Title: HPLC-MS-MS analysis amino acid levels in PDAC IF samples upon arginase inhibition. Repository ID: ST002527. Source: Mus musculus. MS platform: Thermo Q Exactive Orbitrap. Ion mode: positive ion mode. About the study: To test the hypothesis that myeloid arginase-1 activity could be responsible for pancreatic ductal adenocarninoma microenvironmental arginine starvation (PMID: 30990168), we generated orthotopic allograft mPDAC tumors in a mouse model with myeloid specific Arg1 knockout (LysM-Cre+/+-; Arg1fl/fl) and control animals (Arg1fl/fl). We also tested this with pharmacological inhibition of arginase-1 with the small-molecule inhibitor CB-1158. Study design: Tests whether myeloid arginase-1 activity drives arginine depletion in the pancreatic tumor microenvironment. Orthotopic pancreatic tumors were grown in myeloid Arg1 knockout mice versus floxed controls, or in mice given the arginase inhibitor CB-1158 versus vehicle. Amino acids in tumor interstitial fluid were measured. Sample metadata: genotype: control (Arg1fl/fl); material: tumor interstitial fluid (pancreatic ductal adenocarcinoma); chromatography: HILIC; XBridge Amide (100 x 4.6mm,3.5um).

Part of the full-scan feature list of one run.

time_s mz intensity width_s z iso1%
652 323.067 7.8e4 53 - -
652 434.891 7.5e4 12 - -
652 201.026 4.7e4 74 - -
652 173.021 4.7e4 53 - -
652 331.044 4.7e4 70 - -
652 281.021 4.5e4 50 - -
652 170.093 3.8e4 36 - -
652 258.663 3.7e4 15 - -
652 142.022 3.7e4 27 - -
652 228.226 3.2e4 59 - -
652 207.124 3.1e4 67 - -
652 60.058 2.8e4 85 - -
652 168.123 2.7e4 64 - -
653 399.144 2.1e5 27 - -
653 223.032 1.5e5 47 - -
653 148.060 9.5e4 92 - -
653 225.072 4.5e4 65 - -
653 218.984 4.0e4 58 - -
653 139.123 2.9e4 12 - -
653 146.060 2.7e4 62 - -
655 184.082 2.6e5 26 - -
655 184.084 9.4e4 32 - -
655 142.032 3.7e4 23 - -
655 161.128 3.1e4 24 - -
658 133.105 2.1e5 106 - -
658 199.001 4.9e4 153 - -
658 363.048 4.2e4 29 - -
658 400.147 3.8e4 24 - -
658 278.063 3.7e4 41 - -
658 200.042 2.6e4 44 - -
658 334.082 2.6e4 21 - -
658 152.070 2.6e4 65 - -
659 164.074 2.0e5 23 - -
659 184.087 4.6e4 47 - -
659 395.195 3.9e4 55 - -
659 342.062 3.6e4 33 - -
661 123.055 7.8e5 103 - -
661 184.066 2.5e5 14 - -
662 117.113 2.0e5 64 - -
662 174.896 1.1e5 82 - -
662 130.050 6.8e4 90 - -
662 184.047 4.6e4 24 - -
662 259.961 4.1e4 58 - -
662 287.252 3.5e4 53 - -
662 146.171 3.3e4 46 - -
662 265.212 3.1e4 53 - -
664 206.077 4.4e4 85 - -
664 139.123 3.9e4 41 - -
667 165.113 2.8e4 55 - -
669 167.048 3.0e4 76 - -
670 422.194 3.2e4 55 - -
676 84.057 2.7e4 67 - -
676 88.112 2.6e4 62 - -
678 149.128 2.8e5 17 1 8
679 153.090 2.4e5 59 - -
679 351.157 3.7e4 59 - -
679 172.119 3.7e4 64 - -
679 324.158 3.7e4 58 - -
679 181.170 2.9e4 38 - -
679 221.149 2.9e4 26 - -
681 123.055 7.7e5 14 - -
682 141.138 4.4e4 74 - -
682 139.123 4.3e4 18 - -
682 302.243 3.9e4 61 - -
682 367.093 2.9e4 46 - -
687 225.132 3.9e4 26 - -
687 294.929 3.4e4 58 - -
687 241.106 2.9e4 23 - -
688 155.087 8.5e4 58 - -
693 114.893 7.6e4 70 - -
693 139.915 2.7e4 41 - -
694 159.157 3.1e4 65 - -
694 184.180 2.9e4 76 - -
694 363.047 2.6e4 11 - -
696 203.142 4.2e4 8 - -
696 240.038 4.0e4 22 - -
696 120.056 3.7e4 82 - -
698 168.139 4.3e4 35 - -
698 140.883 3.9e4 15 - -
699 276.031 4.8e4 28 - -
699 255.058 3.7e4 15 - -
699 158.129 3.6e4 14 - -
699 140.122 3.2e4 6 - -
699 419.087 2.8e4 19 - -
701 81.045 7.1e5 16 - -
701 204.147 8.9e4 21 - -
701 279.686 8.6e4 35 2 49
701 301.152 7.5e4 21 - -
701 140.152 4.8e4 11 - -
701 376.341 4.3e4 61 - -
701 146.171 4.1e4 17 - -
701 256.012 3.4e4 9 - -
701 359.148 2.9e4 18 - -
701 89.071 2.8e4 31 - -
702 133.105 2.0e5 6 - -
702 345.154 8.6e4 22 - -
702 282.048 6.7e4 25 - -
702 317.056 6.5e4 96 - -
702 187.107 3.2e4 21 - -
704 140.101 6.8e5 25 - -
704 140.099 2.7e5 25 - -
704 171.053 5.4e4 24 - -
704 155.079 4.1e4 30 - -
704 202.044 3.6e4 37 - -
704 120.080 3.5e4 8 - -
704 166.097 3.2e4 77 - -
704 341.064 3.2e4 25 - -
705 170.118 3.6e4 26 - -
705 478.237 3.5e4 15 - -
705 151.086 2.9e4 71 - -
707 205.154 3.5e5 30 1 14
707 127.123 2.1e5 68 - -
707 361.128 8.6e4 28 - -
707 140.884 7.3e4 10 - -
707 456.255 7.0e4 19 - -
707 301.190 6.6e4 18 - -
707 180.062 6.1e4 18 - -
707 298.096 4.5e4 27 - -
707 222.098 4.4e4 40 - -
707 77.027 3.9e4 30 - -
707 188.175 3.7e4 18 - -
707 345.077 3.5e4 72 - -
707 184.097 3.2e4 24 - -
707 153.065 3.2e4 51 - -
708 178.064 7.3e5 25 - -
708 189.134 6.8e5 27 1 12
708 162.090 6.3e5 24 - -
708 323.173 6.2e5 22 - -
708 121.087 3.3e5 30 - -
708 279.102 3.3e5 39 - -
708 198.161 2.1e5 31 - -
708 281.127 1.4e5 25 - -
708 238.076 1.3e5 36 - -
708 298.022 1.1e5 21 - -
708 184.066 9.4e4 12 - -
708 138.102 8.2e4 16 - -
708 399.167 7.8e4 16 - -
708 428.286 7.0e4 21 - -
708 303.108 6.8e4 22 - -
708 317.155 6.5e4 27 - -
708 320.004 6.2e4 24 - -
708 134.094 5.6e4 27 - -
708 219.081 5.4e4 39 - -
708 260.058 4.8e4 37 - -
708 421.148 4.6e4 18 - -
708 260.066 4.2e4 18 - -
708 147.084 4.0e4 26 - -
708 212.160 3.7e4 21 - -
708 437.123 3.6e4 13 - -
708 132.121 3.4e4 79 - -
708 229.095 3.1e4 21 - -
708 161.086 3.1e4 11 - -
708 433.330 3.1e4 85 - -
708 432.236 3.0e4 16 - -
708 139.877 2.8e4 13 - -
708 176.092 2.7e4 133 - -
710 121.094 6.0e5 36 - -
710 140.120 1.7e5 7 - -
710 216.019 1.3e5 31 - -
710 74.072 1.1e5 37 - -
710 104.087 6.9e4 25 - -
710 278.205 6.1e4 22 - -
710 375.122 5.2e4 21 - -
710 139.099 4.1e4 19 - -
710 193.035 3.3e4 24 - -
710 383.111 3.3e4 33 - -
711 140.089 2.3e5 13 - -
711 124.089 2.0e5 21 - -
711 140.097 1.4e5 28 - -
711 140.125 1.3e5 18 - -
711 177.060 5.4e4 33 - -
711 175.144 5.0e4 25 - -
711 377.176 4.9e4 22 - -
711 273.978 4.3e4 46 - -
711 258.004 3.8e4 61 - -
711 262.050 3.8e4 24 - -
711 169.097 3.6e4 77 - -
711 353.131 2.7e4 16 - -
711 106.050 2.6e4 47 - -
712 74.060 7.3e5 40 - -
712 200.046 4.1e5 33 - -
712 141.114 2.3e5 30 - -
712 121.100 2.1e5 37 - -
712 140.127 2.0e5 15 - -
712 140.095 1.5e5 10 - -
712 140.118 1.5e5 31 - -
712 140.165 1.2e5 7 - -
712 339.146 1.0e5 24 - -
712 123.091 6.6e4 28 - -
712 260.108 6.1e4 34 - -
712 316.162 4.9e4 19 - -
712 156.113 3.4e4 31 - -
714 191.139 7.8e5 24 1 8
714 140.112 7.4e5 27 - -
714 140.089 2.4e5 12 - -
714 140.128 1.7e5 12 - -
714 199.143 1.4e5 24 - -
714 122.101 1.4e5 30 - -
714 272.198 1.1e5 24 - -
714 252.144 5.3e4 36 - -
